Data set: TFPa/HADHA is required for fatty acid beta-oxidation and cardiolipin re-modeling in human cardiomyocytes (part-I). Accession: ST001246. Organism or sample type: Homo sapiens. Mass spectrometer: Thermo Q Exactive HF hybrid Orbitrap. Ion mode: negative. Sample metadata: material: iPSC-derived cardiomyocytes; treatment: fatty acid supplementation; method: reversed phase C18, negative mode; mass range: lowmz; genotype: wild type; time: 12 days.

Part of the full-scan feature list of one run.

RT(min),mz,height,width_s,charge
5.57,766.1469,1.7e5,3,2
5.57,156.9800,1.6e5,3,-
5.58,191.6349,7.5e5,5,2
5.58,625.5167,6.1e5,4,1
5.58,866.4665,4.0e5,5,1
5.58,191.8857,3.5e5,5,-
5.58,843.5963,3.2e5,7,-
5.58,212.0556,2.1e5,8,-
5.58,191.8913,2.0e5,5,-
5.58,533.4066,1.5e5,5,-
5.58,352.2128,1.4e5,4,-
5.58,273.1344,1.2e5,5,-
5.59,191.6405,3.8e5,5,-
5.59,562.5204,2.0e5,2,-
5.59,269.0884,3.6e5,18,-
5.59,598.4975,2.7e5,5,-
5.59,394.2630,2.7e5,9,1
5.59,311.1688,1.8e5,7,-
5.59,341.1277,1.5e5,6,-
5.59,155.0703,1.3e5,3,-
5.59,766.9132,1.3e5,3,-
5.60,212.1282,6.6e5,6,-
5.60,367.2439,3.2e5,7,-
5.60,139.0059,2.9e5,4,-
5.60,212.9264,2.1e5,5,-
5.60,211.2276,2.0e5,3,-
5.60,878.6285,1.4e5,3,-
5.60,157.0859,1.2e5,2,-
5.61,829.5366,1.5e5,4,-
5.61,294.1794,1.5e5,7,-
5.61,473.2826,1.5e5,2,-
5.61,258.2518,1.3e5,4,-
5.62,762.5685,6.5e5,3,1
5.62,134.8935,5.9e5,5,-
5.62,316.1040,4.3e5,26,-
5.62,848.5430,4.2e5,5,-
5.62,699.5216,2.4e5,4,1
5.62,122.0348,2.1e5,4,-
5.62,393.2955,2.0e5,7,-
5.62,619.4620,1.9e5,6,-
